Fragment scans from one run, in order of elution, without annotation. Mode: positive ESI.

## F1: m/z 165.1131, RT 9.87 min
strong (>30%): 83.0605 124.0869 148.0869 165.1136
medium (5-30%): 123.0916 125.0710 125.0821
weak (<5%): 59.0608 66.0341 107.0604 147.0916 149.0822

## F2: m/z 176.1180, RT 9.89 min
strong (>30%): 176.1183
medium (5-30%): 135.0917
weak (<5%): 93.0445 94.0651 95.0603 108.0807 109.0759 118.0652 132.0811 133.0763 134.0712 134.0967 135.0548 135.0664 136.0757 136.0868 136.0993 137.0948 147.0795 148.0871 148.1120 149.0813 149.1070 150.1026 154.0972 158.0711 158.0969 159.0660 159.0914 160.0752 160.0869 161.0945

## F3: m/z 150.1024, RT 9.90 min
strong (>30%): 150.1026
medium (5-30%): 69.0450 109.0761 110.0601 110.0840 123.0917 133.0760 134.0710
weak (<5%): 68.0498 82.0651 83.0605 87.0042 91.0542 92.0492 93.0448 95.0604 106.0652 107.0607 107.0731 108.0556 108.0807 110.0714 111.0791 122.0719 122.0964 132.0807 136.0996

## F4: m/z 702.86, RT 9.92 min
strong (>30%): 90.9767 158.9642 226.9516
medium (5-30%): 362.9263
weak (<5%): 294.9384

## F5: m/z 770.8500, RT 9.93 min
strong (>30%): 90.9767 158.9642 226.9518
medium (5-30%): 362.9269
weak (<5%): 294.9389 430.9133

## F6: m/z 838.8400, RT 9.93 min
strong (>30%): 90.9767 158.9642 226.9517
medium (5-30%): 362.9266 430.9144
weak (<5%): 294.9395

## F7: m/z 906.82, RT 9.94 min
strong (>30%): 90.9767 158.9642 226.9518
medium (5-30%): 362.9261 430.9156

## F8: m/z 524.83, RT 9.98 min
strong (>30%): 90.9768 184.8889 252.8763 320.8654
medium (5-30%): 64.9778

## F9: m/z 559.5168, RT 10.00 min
strong (>30%): 559.5170
medium (5-30%): 64.9778 67.0902 75.9536 82.9448 90.9767 97.1325 137.1798 224.0692 314.2701 507.1444

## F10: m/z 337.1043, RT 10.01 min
strong (>30%): 204.8896 218.8688 308.8997 337.1048
medium (5-30%): 51.9404 64.9777 80.9481 82.9452 90.9767 148.1615 214.8738 219.8689 232.8708 236.8799 253.7757 258.8616 272.8655 276.8742 290.8764 309.8994 322.3637 326.9100 331.9132

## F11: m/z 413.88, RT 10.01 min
strong (>30%): 90.9767 158.9643
medium (5-30%): 64.9779
weak (<5%): 68.0665 131.9845 192.9459 382.0939

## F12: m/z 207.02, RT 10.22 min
strong (>30%): 115.9641 133.9746
medium (5-30%): 116.9722 156.9907 165.9910 184.0016

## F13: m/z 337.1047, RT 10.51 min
strong (>30%): 218.8687 308.8998 337.1048
medium (5-30%): 51.9170 64.9777 204.8906
weak (<5%): 51.0707

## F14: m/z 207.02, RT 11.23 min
strong (>30%): 115.9642 133.9747
medium (5-30%): 116.9719 156.9908 165.9911 184.0016

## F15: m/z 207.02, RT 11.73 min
strong (>30%): 115.9642 133.9748
medium (5-30%): 116.9719 156.9908 165.9911 184.0017

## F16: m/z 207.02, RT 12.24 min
strong (>30%): 115.9642 133.9747
medium (5-30%): 116.9726 156.9908 165.9912 184.0016

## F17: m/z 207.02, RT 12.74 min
strong (>30%): 115.9642 133.9747
medium (5-30%): 116.9725 156.9910 165.9908 184.0019

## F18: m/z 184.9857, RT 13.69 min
strong (>30%): 115.9644 116.9723 117.9801 120.9651 132.9671
medium (5-30%): 74.9380 114.9564 118.9673 119.9689 121.9663 141.9834 143.9811 161.9695
weak (<5%): 69.0187

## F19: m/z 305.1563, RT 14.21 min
strong (>30%): 305.1571
medium (5-30%): 80.0497
weak (<5%): 77.9877 113.1140 150.8361

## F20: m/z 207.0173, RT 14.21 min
strong (>30%): 115.9641 133.9747
medium (5-30%): 116.9725 156.9908 165.9915 184.0015
weak (<5%): 165.1137

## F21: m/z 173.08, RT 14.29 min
strong (>30%): 173.0800
medium (5-30%): 90.9032 149.9407
weak (<5%): 130.0612 132.0801 145.0746

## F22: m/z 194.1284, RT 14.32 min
strong (>30%): 135.0917 152.1182 194.1303
medium (5-30%): 59.0610 70.0656 83.0608 93.0703 95.0610 107.0861 109.0766 111.0560 111.0915 124.0868 125.0824 135.0446 135.1178 136.0868 149.0826 149.1084 150.0666 151.0871 151.0989 152.0825 152.0939 153.0661 153.0777 153.1027 153.1140 166.0979 166.1100 176.0815 176.1196 177.0787 177.1031
weak (<5%): 151.1226 152.1448

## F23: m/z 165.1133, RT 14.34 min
strong (>30%): 83.0605 124.0869 148.0869 165.1136
medium (5-30%): 59.0608 107.0604 123.0915 125.0710 125.0820 147.0917 149.0821
weak (<5%): 66.0341

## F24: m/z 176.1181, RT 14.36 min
strong (>30%): 176.1183
medium (5-30%): 134.0713 135.0916
weak (<5%): 93.0446 94.0652 95.0604 107.0604 108.0810 109.0759 110.0712 118.0652 119.0607 133.0757 134.0961 135.0550 135.0663 136.0762 136.0869 136.0994 137.0949 147.0911 148.0871 149.0820 149.1073 150.1026 158.0718 159.0659 159.0918 160.0871 161.0950

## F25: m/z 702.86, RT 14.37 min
strong (>30%): 90.9767 158.9642 226.9517
medium (5-30%): 294.9383 362.9266

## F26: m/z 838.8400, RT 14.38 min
strong (>30%): 90.9767 158.9643 226.9518
medium (5-30%): 362.9263 430.9132
weak (<5%): 294.9388

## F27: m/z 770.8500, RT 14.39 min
strong (>30%): 90.9768 158.9644 226.9519
medium (5-30%): 362.9265
weak (<5%): 294.9392 430.9141

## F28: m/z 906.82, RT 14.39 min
strong (>30%): 90.9767 158.9644 226.9518
medium (5-30%): 362.9264 430.9142

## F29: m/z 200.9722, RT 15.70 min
strong (>30%): 128.9510 131.9742 146.9615 155.9749 177.9567
medium (5-30%): 55.9350 88.9685 90.9478 102.9481 107.9509 114.9485 115.9792 125.9616 132.9590 135.9453 137.9647 149.9852 153.9565 156.9838 158.9617 159.9692 174.9932 177.9803 200.9729
weak (<5%): 72.9374 159.9466 176.9715

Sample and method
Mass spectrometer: Q Exactive
Run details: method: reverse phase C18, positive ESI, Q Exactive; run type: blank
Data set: ABX 3D Mouse Plates 1-16
Repository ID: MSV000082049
